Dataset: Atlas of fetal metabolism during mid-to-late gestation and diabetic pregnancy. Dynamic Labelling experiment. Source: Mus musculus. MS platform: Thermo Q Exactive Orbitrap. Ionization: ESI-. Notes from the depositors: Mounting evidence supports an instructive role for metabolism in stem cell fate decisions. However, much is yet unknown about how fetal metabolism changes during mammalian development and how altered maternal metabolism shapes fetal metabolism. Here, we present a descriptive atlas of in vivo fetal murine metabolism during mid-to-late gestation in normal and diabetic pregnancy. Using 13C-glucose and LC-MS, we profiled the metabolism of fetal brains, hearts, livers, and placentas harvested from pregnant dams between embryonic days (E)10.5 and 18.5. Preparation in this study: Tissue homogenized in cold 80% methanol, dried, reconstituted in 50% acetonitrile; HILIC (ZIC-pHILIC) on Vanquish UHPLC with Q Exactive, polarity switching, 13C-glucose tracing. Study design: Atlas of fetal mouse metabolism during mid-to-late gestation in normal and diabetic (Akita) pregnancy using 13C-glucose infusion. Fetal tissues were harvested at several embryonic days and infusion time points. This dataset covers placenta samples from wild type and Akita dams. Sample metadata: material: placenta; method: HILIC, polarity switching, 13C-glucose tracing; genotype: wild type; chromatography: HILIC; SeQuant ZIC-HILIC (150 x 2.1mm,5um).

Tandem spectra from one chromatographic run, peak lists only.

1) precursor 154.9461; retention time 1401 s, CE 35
major, >50% at m/z 154.946.
minor, <15% at m/z 136.990,136.948,136.935,111.044,80.964,80.036,79.102,70.887.

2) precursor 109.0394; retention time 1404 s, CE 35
major, >50% at m/z 83.066,72.891,65.569,57.400,55.207,51.859.

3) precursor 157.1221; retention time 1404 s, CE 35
major, >50% at m/z 157.122.
minor, <15% at m/z 134.972,133.985,130.040,113.059.

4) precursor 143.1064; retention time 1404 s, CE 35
major, >50% at m/z 143.106.
minor, <15% at m/z 100.924,99.080,99.044,79.043.

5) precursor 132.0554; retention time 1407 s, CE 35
major, >50% at m/z 115.919.
moderate, 15-50% at m/z 106.040,65.013.
minor, <15% at m/z 115.912,115.003,87.101,72.999,65.988,59.998.

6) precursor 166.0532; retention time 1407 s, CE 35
major, >50% at m/z 166.053.
moderate, 15-50% at m/z 79.956.
minor, <15% at m/z 80.964.

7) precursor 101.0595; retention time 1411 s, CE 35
major, >50% at m/z 101.059.
minor, <15% at m/z 92.821,73.794,56.994.

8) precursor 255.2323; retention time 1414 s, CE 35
major, >50% at m/z 255.232.
minor, <15% at m/z 236.909.

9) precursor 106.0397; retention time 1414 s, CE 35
major, >50% at m/z 106.040.
minor, <15% at m/z 65.013,64.018,58.008.

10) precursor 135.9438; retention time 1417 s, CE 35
major, >50% at m/z 135.944,109.941.

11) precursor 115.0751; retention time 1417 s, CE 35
major, >50% at m/z 115.075.
moderate, 15-50% at m/z 71.049,71.012.
minor, <15% at m/z 64.941,59.013,58.996.

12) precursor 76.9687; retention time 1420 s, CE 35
major, >50% at m/z 76.969.
minor, <15% at m/z 59.966.

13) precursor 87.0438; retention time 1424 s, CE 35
major, >50% at m/z 78.043,77.868.

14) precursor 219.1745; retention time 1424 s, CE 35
major, >50% at m/z 219.175.
minor, <15% at m/z 148.880,115.087,81.896,80.970,75.982,66.908.

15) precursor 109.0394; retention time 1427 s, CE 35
major, >50% at m/z 101.476,89.448,83.793,83.049,73.693,64.718,56.709,56.177,55.141.

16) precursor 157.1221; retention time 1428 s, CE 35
major, >50% at m/z 157.122.
minor, <15% at m/z 134.972,129.055,115.028,113.096,113.059,82.093.

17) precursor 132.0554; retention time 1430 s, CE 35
major, >50% at m/z 115.919.
moderate, 15-50% at m/z 106.040.
minor, <15% at m/z 109.277,69.564,65.013,54.769.

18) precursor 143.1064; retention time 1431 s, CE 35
major, >50% at m/z 143.106.
minor, <15% at m/z 100.924,99.044,79.029.

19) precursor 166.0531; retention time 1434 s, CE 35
major, >50% at m/z 166.053.
moderate, 15-50% at m/z 79.956.
minor, <15% at m/z 80.964.

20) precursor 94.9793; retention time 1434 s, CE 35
major, >50% at m/z 94.979,76.969.

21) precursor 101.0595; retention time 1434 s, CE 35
major, >50% at m/z 101.059.
minor, <15% at m/z 71.930,58.061,55.947.

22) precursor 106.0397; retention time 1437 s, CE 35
major, >50% at m/z 106.040.
minor, <15% at m/z 80.948,66.009,65.013,64.018.

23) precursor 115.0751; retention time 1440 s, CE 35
major, >50% at m/z 115.075.
moderate, 15-50% at m/z 71.049,71.013.
minor, <15% at m/z 63.080,59.012,58.939.

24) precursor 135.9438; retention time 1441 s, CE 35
major, >50% at m/z 135.944,109.941.

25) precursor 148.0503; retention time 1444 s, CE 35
major, >50% at m/z 121.029,109.050,79.956.
moderate, 15-50% at m/z 79.894.

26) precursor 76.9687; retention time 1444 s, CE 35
major, >50% at m/z 76.969.
minor, <15% at m/z 59.966.

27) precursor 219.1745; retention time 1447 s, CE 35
major, >50% at m/z 219.175.
minor, <15% at m/z 219.197,219.114.

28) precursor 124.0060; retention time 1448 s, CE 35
major, >50% at m/z 124.006.
moderate, 15-50% at m/z 82.040,79.956.
minor, <15% at m/z 91.066.

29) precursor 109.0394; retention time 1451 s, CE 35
major, >50% at m/z 96.067,88.995,68.013,51.917.

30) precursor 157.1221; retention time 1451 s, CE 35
major, >50% at m/z 157.122.
minor, <15% at m/z 134.972,130.040,129.054,113.059,85.956.

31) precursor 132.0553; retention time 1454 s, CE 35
major, >50% at m/z 115.919.
moderate, 15-50% at m/z 106.040,91.029.
minor, <15% at m/z 107.851,66.894,65.013,50.971.

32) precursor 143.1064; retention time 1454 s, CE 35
major, >50% at m/z 143.106.
minor, <15% at m/z 109.902,100.925,99.080,99.044,83.049,76.032,71.049.

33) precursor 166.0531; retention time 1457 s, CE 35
major, >50% at m/z 166.053.
moderate, 15-50% at m/z 79.956.
minor, <15% at m/z 80.964.

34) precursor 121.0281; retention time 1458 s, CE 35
major, >50% at m/z 121.028,79.956.
moderate, 15-50% at m/z 94.992,93.033.

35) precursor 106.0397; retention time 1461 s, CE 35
major, >50% at m/z 106.040.
minor, <15% at m/z 65.013,64.018.

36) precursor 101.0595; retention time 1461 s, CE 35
major, >50% at m/z 101.059.
minor, <15% at m/z 87.480,53.035.

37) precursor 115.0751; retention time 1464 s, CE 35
major, >50% at m/z 115.075.
moderate, 15-50% at m/z 71.049,71.012.
minor, <15% at m/z 100.931,59.013,57.044.

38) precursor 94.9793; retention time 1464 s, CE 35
major, >50% at m/z 94.979,76.969.

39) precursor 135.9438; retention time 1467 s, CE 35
major, >50% at m/z 135.944,109.941.

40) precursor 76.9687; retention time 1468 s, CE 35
major, >50% at m/z 76.969.
minor, <15% at m/z 59.966.
